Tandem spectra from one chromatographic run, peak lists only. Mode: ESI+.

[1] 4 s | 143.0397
m/z|I
60.987|3
78.997|7
83.930|2
84.960|46
97.008|26
102.013|8
102.970|9
120.024|100
120.981|2

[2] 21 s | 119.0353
m/z|I
58.066|79
59.073|100
59.931|8
60.077|6
60.987|5
78.997|12
97.008|71
102.013|8
119.035|51

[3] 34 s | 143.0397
m/z|I
60.987|3
78.997|7
84.960|35
97.008|23
102.013|8
102.970|5
120.024|100
120.981|2
143.040|2

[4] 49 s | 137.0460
m/z|I
78.950|3
96.960|1
109.065|1
114.971|20
119.035|1
137.046|100

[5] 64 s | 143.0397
m/z|I
60.958|2
60.987|4
78.997|7
79.018|5
84.960|41
97.008|23
102.013|8
102.970|8
120.024|100
120.981|2

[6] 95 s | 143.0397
m/z|I
60.987|3
78.997|7
79.018|3
84.960|36
97.008|24
102.013|7
102.970|6
120.024|100

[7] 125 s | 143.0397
m/z|I
60.958|3
60.987|3
78.997|7
84.960|25
97.008|24
102.013|8
102.970|4
120.024|100

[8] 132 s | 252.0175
m/z|I
83.995|3
94.034|3
110.915|3
129.988|4
149.876|3
219.834|4
229.001|100
230.003|15
247.013|36

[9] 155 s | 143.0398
m/z|I
60.958|5
60.987|2
78.997|6
79.018|6
84.960|18
88.023|3
97.008|27
102.013|9
102.970|3
120.024|100
143.040|3

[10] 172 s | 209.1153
m/z|I
84.960|100
85.963|3
102.970|12
111.875|3
125.986|5
143.997|16
149.059|6
186.965|11
209.115|31

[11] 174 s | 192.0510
m/z|I
150.045|5
151.025|22
151.042|6
152.025|2
153.021|3
167.056|4
168.056|15
169.035|100
169.053|17
170.035|13
171.031|9

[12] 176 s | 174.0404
m/z|I
99.004|7
122.020|19
132.005|7
132.081|15
150.015|25
150.974|4
151.025|34
151.939|4
168.984|24
169.035|100

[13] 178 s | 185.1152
m/z|I
60.958|3
84.960|100
102.970|12
116.997|2
120.965|3
120.981|3
125.986|10
143.997|13
162.007|9
185.115|35

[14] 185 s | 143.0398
m/z|I
60.958|5
60.987|3
78.997|6
79.018|7
84.960|14
88.023|3
97.008|24
102.013|8
102.970|2
120.024|100
143.040|2

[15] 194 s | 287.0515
m/z|I
63.052|5
84.960|6
175.087|37
222.900|8
230.092|12
240.910|12
273.098|6
278.861|6
287.052|100

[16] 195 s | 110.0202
m/z|I
53.040|2
55.055|3
67.055|22
69.045|3
69.070|3
71.092|2
72.937|2
77.999|9
81.070|5
87.004|100
93.070|4
96.009|9
105.003|2

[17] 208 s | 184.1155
m/z|I
60.958|48
61.011|15
75.907|3
77.006|7
79.021|19
81.070|27
84.960|100
85.101|3
93.037|18
95.016|42
101.985|25
102.970|21
118.968|6
119.995|12
125.986|5
143.997|14
161.100|47
162.008|5

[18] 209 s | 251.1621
m/z|I
90.862|6
197.017|7
229.001|50
230.000|8
235.134|6
243.742|6
247.011|11
251.162|100

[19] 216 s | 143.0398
m/z|I
56.965|4
60.958|7
60.987|3
70.013|6
78.997|7
79.018|36
84.960|13
88.023|18
97.008|25
102.013|7
102.970|2
120.024|100

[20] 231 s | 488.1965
m/z|I
84.960|25
132.981|3
150.992|8
178.986|6
371.155|9
383.153|3
389.164|28
401.162|13
405.160|6
407.175|52
408.179|3
417.158|11
425.186|27
435.169|100
436.171|10
447.169|14
453.180|28
454.181|6
458.186|3
465.180|46
466.184|8
483.189|8

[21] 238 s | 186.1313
m/z|I
54.083|10
61.011|40
75.027|12
76.015|10
79.021|48
84.960|100
84.964|13
86.964|12
88.022|70
93.037|26
94.129|11
95.016|24
163.115|77

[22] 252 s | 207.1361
m/z|I
84.960|100
102.970|14
120.981|3
125.986|14
143.997|24
162.008|2
207.136|2

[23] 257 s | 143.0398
m/z|I
56.965|5
60.958|11
60.987|3
70.013|9
78.997|6
79.018|48
84.960|14
88.023|19
97.008|27
102.013|7
102.971|2
120.024|100

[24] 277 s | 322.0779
m/z|I
53.928|2
72.957|3
110.027|4
267.000|5
281.052|12
283.030|17
299.061|100
300.062|19

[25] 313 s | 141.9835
m/z|I
56.965|9
58.961|6
59.931|10
60.045|3
60.958|17
70.013|19
72.937|6
75.100|5
79.018|100
88.023|48
90.948|4
97.008|17
102.013|7
113.964|5
118.967|43
120.024|78

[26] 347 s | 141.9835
m/z|I
56.965|9
58.961|5
59.931|7
60.045|2
60.958|14
70.013|21
72.937|3
75.100|4
78.997|3
79.018|100
88.023|50
97.007|8
102.013|4
118.967|40
120.024|34

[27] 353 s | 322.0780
m/z|I
266.999|4
281.051|12
283.030|13
299.062|100
300.062|15

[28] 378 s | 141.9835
m/z|I
56.965|6
58.961|3
59.931|9
60.045|3
60.958|18
70.013|13
72.937|7
75.100|3
79.018|100
88.023|38
97.008|6
100.957|2
113.964|3
118.967|55
120.024|32

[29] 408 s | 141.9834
m/z|I
56.965|9
58.961|3
59.931|5
60.958|7
70.013|21
75.100|3
79.018|100
88.023|47
113.964|3
118.968|23
120.024|7

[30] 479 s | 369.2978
m/z|I
109.106|7
124.952|7
222.086|8
239.894|6
297.950|7
369.298|100

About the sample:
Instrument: Q Exactive
Sample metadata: run type: standard; material: Sigma chemical standard mixture; method: C18 reversed-phase UHPLC, Q Exactive, LC-MS/MS
Dataset: ONR - Primary - Standards
